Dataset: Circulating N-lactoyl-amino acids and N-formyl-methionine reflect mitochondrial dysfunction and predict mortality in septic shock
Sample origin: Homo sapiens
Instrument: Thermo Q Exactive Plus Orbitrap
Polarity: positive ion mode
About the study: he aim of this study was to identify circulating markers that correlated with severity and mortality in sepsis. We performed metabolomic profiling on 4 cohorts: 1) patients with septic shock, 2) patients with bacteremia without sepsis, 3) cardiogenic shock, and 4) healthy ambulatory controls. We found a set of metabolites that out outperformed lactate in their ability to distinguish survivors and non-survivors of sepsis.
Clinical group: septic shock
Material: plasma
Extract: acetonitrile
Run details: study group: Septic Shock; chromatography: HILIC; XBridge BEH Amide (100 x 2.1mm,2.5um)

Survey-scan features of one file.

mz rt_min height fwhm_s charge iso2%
494.324 1.76 2.8e6 6 1 -
482.325 1.76 2.0e6 6 1 -
478.293 1.80 2.4e6 7 1 -
249.097 1.82 3.3e6 16 1 -
424.342 1.82 1.8e6 6 1 -
100.076 1.84 4.2e7 7 1 -
403.361 1.84 4.1e6 6 1 -
101.079 1.84 2.3e6 8 1 -
381.367 1.86 5.0e6 12 1 -
370.295 1.90 1.6e6 12 - -
245.070 1.92 4.0e7 13 1 4
123.055 1.96 8.9e6 11 1 -
239.149 1.96 2.0e6 13 1 -
195.123 1.98 4.4e6 11 1 -
185.129 2.06 3.3e7 12 1 -
243.055 2.06 4.6e6 38 - -
118.086 2.06 1.6e6 17 1 -
265.204 2.08 3.3e6 21 2 -
126.091 2.08 2.4e6 13 1 -
169.097 2.12 1.5e6 4 - -
372.202 2.13 2.6e6 28 - -
522.356 2.19 1.4e7 25 1 -
428.069 2.19 7.0e6 21 - -
544.339 2.19 3.7e6 26 1 -
307.202 2.19 3.1e6 19 1 2
113.035 2.19 1.7e6 20 1 -
568.339 2.19 1.6e6 26 1 -
524.371 2.21 7.4e6 26 1 5
169.097 2.21 3.9e6 8 - -
153.066 2.23 4.0e7 8 1 1
520.340 2.29 1.4e7 24 1 -
496.340 2.31 3.3e7 24 1 5
136.039 2.33 3.0e6 11 1 -
154.050 2.33 1.5e6 11 1 -
518.322 2.35 2.1e6 21 1 -
316.248 2.39 6.1e6 27 1 -
177.127 2.39 1.7e6 23 1 -
314.233 2.41 1.2e7 23 1 2
388.197 2.41 9.1e6 14 1 3
502.293 2.41 1.6e6 24 - -
478.293 2.41 1.5e6 23 1 -
393.152 2.43 3.0e6 23 1 3
302.233 2.51 1.5e6 22 1 2
121.072 2.61 4.8e6 9 1 -
312.217 2.63 1.9e6 22 1 -
300.217 2.69 1.4e6 20 1 2
291.236 2.80 1.5e7 20 1 -
288.217 2.80 6.4e6 20 1 -
310.201 2.80 6.4e6 21 1 -
128.082 2.80 2.2e6 10 1 -
105.034 2.84 1.8e6 4 - -
190.050 2.92 1.8e6 23 1 -
180.066 2.94 6.3e6 21 1 -
105.034 2.94 5.2e6 10 1 -
308.085 3.00 1.6e6 12 1 -
151.062 3.02 3.0e6 11 1 -
305.086 3.02 2.8e6 11 1 1
159.028 3.12 4.0e6 6 1 -
137.046 3.14 1.3e7 7 1 -
375.261 3.14 2.6e6 7 2 -
286.201 3.16 1.6e7 13 1 1
247.144 3.16 2.9e6 10 1 -
385.149 3.16 1.4e6 24 1 -
250.105 3.18 3.9e6 5 1 -
209.117 3.18 1.6e6 27 1 -
456.310 3.18 1.4e6 7 1 -
332.243 3.20 2.5e6 12 1 -
136.048 3.22 9.3e6 6 1 -
249.107 3.22 5.1e6 8 1 9
114.061 3.22 3.6e6 13 1 -
172.119 3.22 1.4e6 10 - -
227.125 3.24 2.7e8 9 1 -
114.060 3.24 1.8e6 13 - -
228.122 3.26 6.0e6 9 1 -
114.066 3.28 1.5e9 12 1 -
115.063 3.30 1.8e7 12 1 -
115.070 3.34 4.9e7 5 - -
114.026 3.34 2.4e6 13 - -
166.072 3.35 7.2e6 9 1 -
142.086 3.39 2.1e6 10 - -
312.130 3.39 1.8e6 10 1 -
247.092 3.43 2.9e6 10 1 -
115.050 3.43 2.4e6 8 1 -
260.186 3.45 6.4e6 10 1 1
100.112 3.45 1.6e6 5 1 -
116.107 3.47 3.9e6 5 1 -
271.092 3.47 1.5e6 7 1 -
181.053 3.56 6.3e6 8 1 4
404.191 3.62 4.2e6 6 1 4
245.150 3.62 1.6e6 5 1 -
91.054 3.66 6.3e6 4 1 -
243.134 3.66 3.1e6 9 1 -
518.112 3.66 1.9e6 6 1 31
265.118 3.67 5.5e8 6 1 1
130.050 3.67 5.6e7 6 1 1
248.092 3.67 1.4e7 6 1 1
84.044 3.67 1.2e7 5 1 -
247.108 3.67 8.5e6 6 1 -
129.066 3.67 7.7e6 6 1 -
147.076 3.67 5.5e6 5 1 -
136.076 3.67 4.9e6 6 1 -
338.050 3.67 3.5e6 18 - -
332.243 3.67 3.4e6 9 1 -
131.053 3.67 3.3e6 5 1 -
287.100 3.67 2.1e6 5 1 -
323.171 3.67 2.0e6 15 1 -
171.076 3.67 1.5e6 6 - -
414.300 3.67 1.4e6 8 1 -
280.154 3.69 8.5e6 8 1 2
713.067 3.69 7.9e6 18 1 79
711.070 3.69 6.1e6 18 1 -
393.129 3.69 6.1e6 5 1 3
717.061 3.69 3.6e6 13 1 35
302.123 3.69 3.5e6 6 1 7
709.073 3.69 3.3e6 18 1 -
340.047 3.69 2.8e6 18 - -
446.053 3.69 2.1e6 18 - -
444.056 3.69 2.0e6 18 - -
336.053 3.69 1.8e6 18 - -
499.056 3.69 1.6e6 11 - -
448.050 3.69 1.5e6 13 - -
304.212 3.71 6.4e6 7 1 2
74.096 3.71 1.5e6 6 - -
169.061 3.73 1.8e6 7 1 -
240.102 3.73 1.7e6 8 1 -
442.153 3.73 1.7e6 19 1 5
182.048 3.73 1.4e6 5 - -
130.061 3.75 5.3e6 7 1 -
121.028 3.77 8.8e6 6 1 -
196.061 3.77 4.3e6 7 1 -
255.227 3.79 3.6e7 7 1 1
175.075 3.79 2.9e6 6 1 -
147.080 3.79 1.7e6 6 1 -
421.160 3.83 2.5e6 6 1 3
146.027 3.83 2.2e6 7 1 5
266.139 3.83 2.0e6 7 1 -
274.119 3.83 1.6e6 6 1 -
162.055 3.85 2.4e6 5 1 -
122.081 3.85 1.4e6 11 1 -
246.170 3.87 9.9e6 9 1 1
118.123 4.04 5.7e6 5 1 -
476.337 4.04 3.8e6 9 1 5
120.080 4.04 3.0e6 6 - -
244.154 4.04 2.8e6 6 1 -
249.061 4.04 2.6e6 7 1 -
205.097 4.06 7.5e7 6 1 -
188.071 4.06 4.9e7 6 1 -
227.079 4.06 1.1e7 6 1 -
243.053 4.06 5.8e6 6 1 7
539.333 4.06 2.5e6 5 1 -
409.187 4.06 1.7e6 6 1 -
498.306 4.06 1.4e6 5 1 -
175.071 4.08 1.2e7 7 1 1
86.096 4.08 1.9e6 4 - -
146.060 4.08 1.8e6 8 1 -
259.050 4.10 3.6e7 6 1 4
281.031 4.10 1.5e6 5 1 -
166.086 4.12 3.2e8 6 1 -
120.081 4.12 1.4e8 7 1 -
209.092 4.12 2.6e7 7 1 -
595.349 4.12 1.4e7 6 1 8
103.054 4.12 9.9e6 7 1 -
231.074 4.12 8.2e6 6 1 -
851.004 4.12 5.8e6 6 1 32
192.065 4.12 5.4e6 7 1 -
118.065 4.12 3.4e6 7 1 9
192.105 4.12 3.4e6 6 1 5
149.060 4.12 2.8e6 7 1 -
131.049 4.12 2.6e6 7 1 -
175.079 4.12 2.4e6 6 1 5
94.065 4.12 2.3e6 5 1 -
107.049 4.12 1.7e6 7 1 -
235.173 4.14 3.7e7 7 1 1
303.095 4.14 2.0e6 6 1 -
281.113 4.14 2.0e6 6 1 -
707.907 4.14 1.6e6 7 1 33
702.952 4.14 1.6e6 6 1 34
136.076 4.14 1.5e6 7 1 -
232.154 4.18 2.6e7 7 1 1
246.108 4.22 2.2e6 6 1 -
133.105 4.24 9.0e6 7 1 -
132.102 4.26 1.4e8 6 1 -
942.940 4.26 6.0e6 7 1 6
305.186 4.26 1.4e6 9 1 -
908.956 4.27 4.9e7 6 1 5
86.096 4.27 4.1e7 7 1 -
100.993 4.27 2.8e6 5 - -
799.843 4.27 2.0e6 22 - -
794.889 4.29 2.3e8 7 1 3
777.862 4.29 8.6e7 7 1 3
88.319 4.29 1.3e7 6 - -
835.914 4.29 7.1e6 8 1 2
86.427 4.29 4.8e6 7 - -
88.430 4.29 2.4e6 7 - -
576.106 4.31 6.0e6 6 1 9
582.126 4.31 3.2e6 6 1 7
196.060 4.31 1.7e6 5 - -
241.070 4.33 2.7e7 6 2 -
629.496 4.33 9.1e6 6 2 -
94.065 4.33 4.0e6 8 1 -
242.068 4.33 2.2e6 6 2 -
270.155 4.33 1.5e6 5 - -
253.128 4.33 1.4e6 5 - -
481.132 4.35 3.1e7 6 1 8
202.119 4.35 9.7e6 11 1 1
142.086 4.35 3.1e6 6 1 -
276.181 4.35 2.3e6 5 1 -
396.043 4.35 1.6e6 6 1 7
246.108 4.37 8.5e6 6 1 -
220.118 4.37 4.8e6 6 1 -
209.102 4.37 1.8e6 5 1 -
100.076 4.39 1.5e6 6 1 -
132.102 4.43 1.0e8 7 1 -
199.063 4.43 1.7e6 7 1 4
130.086 4.45 2.7e7 6 1 1
84.081 4.45 3.9e6 6 1 -
906.940 4.45 1.7e6 6 1 -
86.096 4.47 4.3e7 8 1 -
172.097 4.47 1.5e6 6 1 -
104.107 4.49 7.0e6 5 - -
146.081 4.51 8.2e6 4 1 -
244.079 4.51 6.7e6 6 1 1
158.118 4.51 1.9e6 4 1 -
139.050 4.51 1.5e6 6 - -
86.060 4.53 1.5e7 5 1 -
168.063 4.53 5.6e6 5 - -
926.912 4.53 3.3e6 6 1 10
114.055 4.53 1.9e6 4 1 -
150.058 4.55 4.1e7 6 1 4
221.158 4.55 1.9e7 7 1 1
218.139 4.55 1.7e7 7 1 1
133.032 4.55 1.1e7 6 1 5
104.107 4.57 2.1e8 7 - -
503.114 4.57 6.8e6 5 1 -
374.035 4.59 2.9e6 5 1 10
241.070 4.61 1.9e8 6 2 -
481.132 4.61 1.6e8 6 1 8
242.068 4.61 1.6e7 6 2 -
396.043 4.61 2.6e6 5 1 8
961.257 4.61 2.5e6 6 1 33
598.211 4.63 4.1e6 5 1 -
118.086 4.65 4.5e8 8 1 -
261.181 4.65 7.5e7 6 1 1
235.165 4.65 6.2e7 6 1 1
119.090 4.65 2.5e7 8 1 -
221.186 4.65 2.4e7 7 1 -
283.163 4.65 8.4e6 7 1 -
166.084 4.65 6.4e6 5 1 -
309.178 4.65 2.7e6 6 1 -
144.102 4.67 3.7e8 8 1 -
287.197 4.67 3.8e7 6 1 2
247.202 4.67 3.2e7 7 1 -
145.105 4.67 2.8e7 8 1 1
140.068 4.67 9.5e6 8 1 -
257.147 4.67 9.4e6 7 1 -
84.081 4.67 2.1e6 6 1 -
130.086 4.69 1.7e7 7 1 -
202.155 4.71 8.2e6 9 1 -
176.139 4.73 5.4e6 7 - -
134.118 4.75 2.1e6 4 1 -
104.107 4.77 3.3e8 8 1 -
105.110 4.77 1.8e7 8 1 -
91.054 4.77 1.5e6 5 1 -
182.081 4.79 9.4e7 7 1 -
165.055 4.79 1.7e7 6 1 1
136.076 4.79 1.5e7 7 1 -
123.044 4.79 5.0e6 6 1 -
119.049 4.79 2.7e6 6 1 -
134.118 4.79 2.6e6 6 1 -
411.049 4.79 2.4e6 6 1 -
147.044 4.79 2.3e6 6 1 -
176.139 4.81 4.2e6 5 1 -
241.079 4.81 1.5e6 5 - -
138.055 4.83 6.7e7 6 1 -
72.081 4.83 9.2e6 4 - -
180.049 4.83 3.5e6 6 1 -
119.016 4.85 2.4e6 8 1 5
160.097 4.86 4.1e7 6 1 1
72.081 4.86 2.9e7 6 1 -
148.097 4.86 6.3e6 6 1 -
188.103 4.86 4.3e6 7 1 4
158.067 4.86 3.1e6 9 1 -
218.150 4.86 2.8e6 6 1 -
148.004 4.86 2.5e6 8 - -
243.101 4.88 2.0e6 6 1 -
212.103 4.88 1.9e6 5 1 -
126.022 4.90 9.5e7 6 1 5
251.037 4.90 3.1e6 6 1 9
262.165 4.90 1.7e6 5 1 -
86.096 4.92 1.3e7 5 1 -
171.076 4.92 2.1e6 4 1 -
207.142 4.96 7.6e7 6 1 1
104.071 4.96 3.2e7 6 1 -
85.028 4.96 5.1e6 4 1 -
226.105 4.96 4.4e6 6 1 -
205.121 4.96 1.9e6 6 - -
204.123 4.98 5.4e8 7 1 1
407.239 4.98 4.8e6 5 - -
229.155 5.00 9.4e7 6 1 -
130.086 5.02 1.9e7 7 1 -
138.053 5.02 7.1e6 5 - -
141.066 5.02 5.0e6 5 - -
169.986 5.02 2.7e6 8 - -
180.049 5.02 2.2e6 8 - -
84.081 5.02 1.6e6 8 1 -
116.071 5.04 7.6e8 7 1 -
117.074 5.04 4.4e7 7 1 1
137.071 5.04 1.9e7 8 1 -
233.063 5.04 2.6e6 6 - -
140.068 5.04 1.4e6 6 - -
211.069 5.04 1.4e6 5 - -
70.065 5.06 1.6e7 7 1 -
186.113 5.06 1.3e7 10 1 -
241.155 5.06 7.3e6 6 1 -
205.068 5.06 7.1e6 7 1 -
148.004 5.06 6.6e6 8 1 3
250.099 5.06 3.3e6 13 - -
199.069 5.06 2.9e6 5 - -
389.136 5.06 2.1e6 13 1 -
383.116 5.06 1.5e6 13 - -
126.022 5.08 9.4e6 5 - -
244.079 5.08 4.5e6 13 1 -
173.092 5.08 1.5e6 12 1 -
227.064 5.10 2.6e6 6 - -
174.124 5.10 1.4e6 7 - -
118.086 5.12 9.3e6 12 - -
198.088 5.12 3.5e6 6 1 -
161.129 5.12 2.2e6 12 1 -
203.053 5.14 1.0e8 14 1 1
209.073 5.14 6.7e7 14 1 1
248.149 5.14 1.4e7 6 1 1
282.120 5.14 1.1e7 5 1 -
147.048 5.14 8.7e6 6 1 5
164.074 5.14 7.2e6 6 1 4
182.081 5.14 5.8e6 10 1 -
188.128 5.14 5.7e6 7 1 -
208.069 5.14 4.2e6 14 - -
306.049 5.14 1.9e6 5 - -
219.027 5.14 1.6e6 16 - -
198.097 5.16 6.5e6 7 1 -
204.134 5.16 5.1e6 7 1 -
204.118 5.16 4.4e6 7 - -
157.061 5.16 4.1e6 6 - -
241.070 5.16 3.3e6 10 2 -
180.087 5.16 3.1e6 7 1 -
186.107 5.16 2.0e6 7 - -
85.028 5.16 1.4e6 6 - -
414.054 5.18 3.0e7 5 1 8
247.093 5.18 1.4e7 6 1 2
370.064 5.18 2.6e6 5 1 -
517.063 5.18 2.5e6 5 1 -
312.111 5.18 2.0e6 5 - -
104.071 5.21 4.7e7 5 1 -
347.095 5.21 4.3e6 7 1 2
286.120 5.21 2.5e6 5 - -
148.097 5.21 1.8e6 9 - -
277.090 5.21 1.7e6 5 - -
402.054 5.21 1.7e6 9 1 11
230.096 5.23 6.1e6 6 1 4
252.078 5.23 6.1e6 5 1 -
263.074 5.23 2.6e6 6 1 -
162.113 5.25 7.3e6 6 1 -
106.086 5.25 5.2e6 6 1 -
128.071 5.25 3.0e6 5 1 -
132.077 5.25 1.6e6 5 - -
269.125 5.27 1.1e7 5 1 -
280.139 5.27 2.9e6 5 - -
127.050 5.27 1.9e6 6 - -
286.159 5.27 1.9e6 5 - -
169.036 5.29 1.1e7 4 1 -
134.081 5.29 1.6e6 7 1 -
346.222 5.31 1.7e6 5 1 -
122.081 5.33 1.6e8 6 1 1
123.085 5.33 7.1e6 6 1 -
131.118 5.33 6.4e6 8 1 -
148.043 5.33 3.9e6 5 1 -
114.092 5.33 2.2e6 9 1 -
230.187 5.33 1.9e6 8 1 -
344.207 5.33 1.8e6 5 1 -
417.198 5.33 1.7e6 5 1 -
702.278 5.35 4.3e6 5 1 10
90.055 5.35 3.4e6 6 - -
219.027 5.37 2.4e6 5 - -
225.047 5.37 1.8e6 5 - -
143.082 5.37 1.6e6 5 - -
389.598 5.39 4.4e6 4 - -
156.042 5.41 2.0e6 7 1 7
119.925 5.41 1.7e6 4 - -
218.943 5.43 1.9e6 14 - -
330.819 5.43 1.4e6 16 - -
176.875 5.45 7.3e7 16 1 22
290.884 5.45 1.3e7 13 1 29
372.829 5.45 7.6e6 13 1 35
470.806 5.45 3.9e6 12 1 39
192.907 5.45 3.1e6 13 - -
316.920 5.45 2.3e6 9 1 20
274.852 5.45 2.3e6 16 - -
136.934 5.45 1.9e6 5 - -
334.874 5.45 1.9e6 13 1 28
136.936 5.45 1.8e6 9 - -
